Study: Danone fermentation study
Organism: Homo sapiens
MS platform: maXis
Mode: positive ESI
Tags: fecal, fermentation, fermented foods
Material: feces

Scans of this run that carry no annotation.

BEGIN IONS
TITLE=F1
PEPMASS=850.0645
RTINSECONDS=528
815.566 100
816.066 80
816.560 42
817.077 23
814.553 20
817.565 11
815.062 11
816.006 9
848.557 7
158.963 7
END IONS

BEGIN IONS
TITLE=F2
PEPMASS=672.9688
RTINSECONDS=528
669.938 100
669.441 93
670.443 88
672.970 76
670.956 60
652.944 54
226.953 52
671.458 47
652.446 43
623.432 39
END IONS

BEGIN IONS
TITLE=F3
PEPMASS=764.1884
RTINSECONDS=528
764.193 100
744.847 67
745.183 46
337.107 31
745.512 30
226.951 28
745.839 25
184.889 19
762.503 19
158.961 18
END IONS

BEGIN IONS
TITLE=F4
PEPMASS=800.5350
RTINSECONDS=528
800.543 100
226.951 14
273.187 12
798.572 11
798.063 10
331.218 9
186.124 9
215.147 9
745.188 8
175.133 7
END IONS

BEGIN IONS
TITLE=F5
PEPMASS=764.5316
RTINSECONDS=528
745.177 100
226.950 71
744.854 31
337.102 31
762.533 26
101.071 24
745.514 24
745.855 23
761.529 18
153.063 14
END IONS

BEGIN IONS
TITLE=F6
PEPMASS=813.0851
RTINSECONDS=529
813.088 100
447.295 80
505.337 41
337.103 41
737.510 40
563.376 38
795.551 33
226.946 33
679.452 32
534.378 27
END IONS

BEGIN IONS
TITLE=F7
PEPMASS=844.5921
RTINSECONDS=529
844.581 100
815.570 92
816.067 49
841.238 33
840.922 27
365.132 19
841.584 18
814.557 15
841.546 15
184.893 13
END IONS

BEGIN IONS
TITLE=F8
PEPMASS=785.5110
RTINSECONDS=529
785.517 100
226.951 18
783.536 15
783.043 12
763.037 8
337.121 7
762.521 7
763.846 6
87.047 6
756.493 6
END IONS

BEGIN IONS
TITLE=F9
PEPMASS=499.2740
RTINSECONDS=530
226.950 100
499.275 31
158.965 31
362.928 22
185.886 12
101.068 10
497.385 10
496.305 8
496.565 8
90.978 7
END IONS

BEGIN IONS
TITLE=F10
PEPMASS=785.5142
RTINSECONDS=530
785.515 100
783.541 15
783.031 9
762.516 9
87.044 6
337.099 4
763.518 4
763.837 4
365.131 3
783.468 3
END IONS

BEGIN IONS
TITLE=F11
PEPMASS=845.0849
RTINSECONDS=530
845.088 100
815.564 21
816.064 16
365.133 15
841.562 15
843.582 14
816.572 10
842.095 9
843.535 8
841.653 7
END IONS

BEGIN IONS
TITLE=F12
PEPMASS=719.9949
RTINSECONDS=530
719.995 100
718.490 26
184.888 25
226.951 24
264.179 16
717.558 15
218.920 11
252.879 10
264.255 10
86.995 10
END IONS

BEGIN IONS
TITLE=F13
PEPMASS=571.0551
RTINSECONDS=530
571.056 100
569.321 10
132.970 8
206.878 7
247.823 7
225.977 7
226.944 6
551.367 6
456.844 6
289.181 6
END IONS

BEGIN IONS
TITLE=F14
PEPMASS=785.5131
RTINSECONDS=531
785.517 100
783.043 16
783.541 11
762.508 7
226.951 5
87.043 4
763.013 3
763.512 3
764.521 2
200.125 2
END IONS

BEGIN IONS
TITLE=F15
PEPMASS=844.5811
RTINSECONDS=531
844.585 100
841.611 5
842.572 5
841.214 5
842.108 4
841.907 4
842.616 4
841.557 3
365.135 3
842.244 3
END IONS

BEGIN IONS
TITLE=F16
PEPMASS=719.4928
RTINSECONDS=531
719.492 100
717.495 8
158.962 7
717.413 6
226.952 5
157.119 5
135.005 4
252.877 4
175.127 4
184.888 4
END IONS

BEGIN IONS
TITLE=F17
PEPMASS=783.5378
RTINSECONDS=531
783.541 100
87.044 89
762.516 87
763.012 74
184.888 37
764.527 33
764.204 25
764.872 25
763.514 22
229.140 21
END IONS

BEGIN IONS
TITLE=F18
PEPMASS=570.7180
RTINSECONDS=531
570.718 100
200.953 6
234.144 4
264.705 4
261.112 4
226.947 4
184.887 4
229.155 3
363.942 3
117.094 3
END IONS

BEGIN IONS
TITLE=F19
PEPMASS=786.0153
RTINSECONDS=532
786.017 100
783.040 13
783.541 11
762.515 9
87.044 7
784.037 5
763.015 5
763.505 2
764.185 2
733.986 2
END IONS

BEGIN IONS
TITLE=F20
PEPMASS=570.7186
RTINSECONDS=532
570.719 100
568.433 8
567.869 7
226.947 6
227.951 5
566.581 5
415.319 5
568.368 5
567.331 5
133.095 4
END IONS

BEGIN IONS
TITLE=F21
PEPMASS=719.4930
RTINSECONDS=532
719.495 100
717.504 9
226.950 8
184.892 7
717.014 7
716.518 3
349.262 3
386.924 3
433.209 3
446.895 3
END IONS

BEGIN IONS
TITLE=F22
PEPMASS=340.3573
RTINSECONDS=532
340.357 100
338.110 51
80.954 7
338.357 5
139.087 5
338.063 5
337.059 4
90.978 4
190.894 4
227.177 4
END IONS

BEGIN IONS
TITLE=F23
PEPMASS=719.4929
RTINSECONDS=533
719.493 100
717.014 11
717.502 9
337.111 4
226.948 3
717.588 3
157.124 3
293.195 2
582.796 2
227.949 2
END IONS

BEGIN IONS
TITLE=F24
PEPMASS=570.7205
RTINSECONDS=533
570.718 100
244.170 5
158.960 4
567.379 3
568.382 3
184.886 3
226.956 3
186.119 3
432.886 3
227.952 2
END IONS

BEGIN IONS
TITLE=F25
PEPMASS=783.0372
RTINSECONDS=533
783.041 100
762.513 52
87.044 31
779.518 22
733.496 20
763.525 18
781.505 15
203.131 14
733.997 13
780.542 13
END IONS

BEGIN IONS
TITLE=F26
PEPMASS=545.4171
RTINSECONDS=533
545.415 100
261.145 59
262.147 11
184.890 10
337.106 9
252.866 7
543.395 7
415.289 7
467.313 6
437.272 6
END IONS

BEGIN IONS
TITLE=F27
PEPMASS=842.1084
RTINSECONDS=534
842.107 100
175.134 14
186.122 12
226.950 11
621.435 11
839.570 11
157.124 10
389.265 9
839.049 9
531.361 9
END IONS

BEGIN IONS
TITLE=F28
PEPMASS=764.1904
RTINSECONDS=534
764.192 100
226.950 39
762.539 20
745.514 18
216.923 18
745.184 17
101.072 15
761.577 15
761.548 14
745.838 12
END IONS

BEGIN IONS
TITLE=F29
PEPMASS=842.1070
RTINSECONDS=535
842.102 100
563.375 28
226.949 25
117.090 21
302.212 20
505.350 19
561.358 19
273.189 18
621.422 17
175.134 16
END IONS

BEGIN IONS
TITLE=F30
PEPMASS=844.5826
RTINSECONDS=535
844.583 100
842.604 6
842.105 4
841.586 1
117.091 1
840.907 1
841.901 1
505.335 1
841.232 1
186.124 1
END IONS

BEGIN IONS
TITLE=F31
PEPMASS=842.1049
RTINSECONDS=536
842.105 100
226.951 27
447.297 26
679.470 21
389.254 21
735.488 19
505.334 17
621.420 17
175.132 16
563.384 15
END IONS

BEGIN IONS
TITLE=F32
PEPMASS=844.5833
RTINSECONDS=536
844.583 100
842.613 6
842.104 5
841.597 1
505.336 1
841.241 1
841.910 1
389.253 1
621.412 1
679.464 1
END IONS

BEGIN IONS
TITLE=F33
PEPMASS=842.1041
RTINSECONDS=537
842.106 100
563.378 26
505.337 24
679.461 23
621.417 20
447.300 18
117.088 16
795.546 16
389.253 15
331.204 14
END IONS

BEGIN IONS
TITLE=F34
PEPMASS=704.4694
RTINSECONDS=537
704.472 100
365.135 14
430.914 8
226.953 8
701.989 8
681.464 7
701.492 7
702.491 6
498.902 5
669.931 4
END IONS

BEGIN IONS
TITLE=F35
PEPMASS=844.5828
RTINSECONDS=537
844.583 100
842.606 4
842.103 4
621.420 1
841.913 1
841.580 1
563.378 1
175.133 1
679.460 1
505.336 1
END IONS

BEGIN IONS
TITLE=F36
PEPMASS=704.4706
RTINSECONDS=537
704.471 100
226.952 14
702.496 9
701.995 9
365.135 8
681.456 7
90.976 5
701.494 5
140.072 4
669.421 4
END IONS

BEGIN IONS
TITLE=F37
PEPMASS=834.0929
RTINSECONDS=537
830.056 100
117.092 95
830.567 90
505.341 81
226.949 66
175.132 66
302.211 62
215.147 57
331.227 55
831.079 49
END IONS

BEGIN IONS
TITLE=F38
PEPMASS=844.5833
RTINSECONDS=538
844.583 100
842.606 5
842.102 5
841.584 1
841.919 1
621.421 1
795.549 1
447.289 1
679.460 1
841.223 1
END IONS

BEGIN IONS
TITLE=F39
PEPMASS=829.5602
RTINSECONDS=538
829.562 100
806.554 12
737.500 12
302.208 10
226.951 10
215.146 10
117.091 10
621.412 9
273.183 9
175.133 8
END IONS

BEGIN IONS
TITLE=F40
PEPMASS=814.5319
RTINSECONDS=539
814.535 100
812.562 12
87.042 7
792.029 7
791.535 6
812.067 5
762.508 4
768.519 3
792.533 3
764.204 3
END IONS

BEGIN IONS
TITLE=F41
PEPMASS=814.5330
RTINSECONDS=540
814.536 100
812.556 12
812.061 11
87.044 8
791.538 5
792.045 4
226.951 4
764.528 2
762.511 2
786.021 2
END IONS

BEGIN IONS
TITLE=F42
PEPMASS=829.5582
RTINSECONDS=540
829.559 100
827.085 9
807.061 9
827.585 9
302.206 8
806.554 7
117.089 7
244.169 6
826.580 6
679.456 6
END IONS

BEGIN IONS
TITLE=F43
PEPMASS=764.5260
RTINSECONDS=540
764.529 100
762.536 7
226.949 7
745.187 5
761.863 5
101.071 4
344.904 4
762.882 3
744.853 3
175.135 3
END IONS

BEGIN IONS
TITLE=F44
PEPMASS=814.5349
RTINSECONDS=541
814.536 100
812.562 12
812.052 11
791.536 6
87.044 4
792.038 4
792.539 2
762.510 2
203.125 1
763.002 1
END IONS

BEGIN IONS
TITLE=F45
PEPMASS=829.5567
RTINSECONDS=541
829.556 100
806.550 9
226.951 7
827.565 7
505.338 6
807.567 6
807.054 5
827.085 5
679.463 4
186.123 4
END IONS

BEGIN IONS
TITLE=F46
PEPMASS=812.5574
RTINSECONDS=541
792.037 100
791.526 89
812.558 67
87.044 53
763.023 30
793.530 24
762.510 23
792.543 19
764.208 17
793.050 16
END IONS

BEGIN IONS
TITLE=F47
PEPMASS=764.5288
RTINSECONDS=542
764.527 100
762.532 10
762.881 8
762.185 7
306.206 6
226.948 5
467.312 3
744.830 3
184.888 3
362.922 3
END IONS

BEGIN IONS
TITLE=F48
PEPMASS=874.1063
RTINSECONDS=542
874.104 100
871.572 62
593.275 53
872.577 48
533.257 21
592.269 21
594.282 21
534.255 15
226.949 12
844.593 10
END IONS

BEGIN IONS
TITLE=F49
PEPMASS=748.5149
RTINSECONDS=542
748.516 100
745.182 67
745.525 26
744.848 21
745.839 18
746.189 10
746.038 10
226.956 8
746.530 8
331.219 6
END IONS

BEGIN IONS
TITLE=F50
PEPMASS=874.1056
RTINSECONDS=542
874.107 100
871.574 46
872.576 38
593.275 28
533.253 13
594.284 10
592.268 8
871.126 7
226.950 6
844.593 5
END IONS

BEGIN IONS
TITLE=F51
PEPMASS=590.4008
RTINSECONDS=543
587.548 100
588.551 46
590.400 19
END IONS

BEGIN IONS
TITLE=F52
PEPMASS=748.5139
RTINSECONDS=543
748.517 100
745.183 39
745.519 31
744.847 27
745.852 12
746.185 8
746.518 7
99.080 6
744.482 6
545.359 4
END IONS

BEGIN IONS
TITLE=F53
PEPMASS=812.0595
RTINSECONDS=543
791.530 100
812.058 67
792.032 43
87.044 42
792.537 33
762.513 22
763.017 19
764.522 18
203.130 16
764.863 15
END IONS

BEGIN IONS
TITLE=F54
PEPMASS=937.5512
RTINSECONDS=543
937.549 100
226.950 40
935.552 28
751.348 15
158.965 10
881.480 9
908.606 8
882.487 7
677.307 7
879.445 7
END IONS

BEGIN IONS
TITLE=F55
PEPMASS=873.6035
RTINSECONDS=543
873.603 100
871.576 31
593.277 17
533.253 8
871.121 5
592.269 4
594.277 4
226.950 3
595.279 3
844.598 2
END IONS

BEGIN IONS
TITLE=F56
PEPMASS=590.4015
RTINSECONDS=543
587.549 100
590.402 55
588.551 50
588.394 6
END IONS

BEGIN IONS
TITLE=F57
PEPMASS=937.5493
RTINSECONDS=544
937.550 100
226.950 27
935.533 17
251.125 14
362.926 12
807.436 12
873.591 11
779.419 10
430.910 10
881.471 8
END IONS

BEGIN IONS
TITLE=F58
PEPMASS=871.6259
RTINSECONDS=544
593.274 100
533.260 80
594.281 35
592.273 32
226.948 24
534.256 18
498.899 13
117.090 12
175.135 10
566.877 10
END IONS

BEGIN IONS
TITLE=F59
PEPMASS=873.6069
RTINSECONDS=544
873.604 100
871.576 20
593.277 9
533.253 7
871.126 6
594.280 4
226.953 3
534.262 2
592.270 2
460.225 2
END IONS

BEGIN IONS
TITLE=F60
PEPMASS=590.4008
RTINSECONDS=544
587.548 100
590.402 97
588.552 54
588.397 5
186.123 4
END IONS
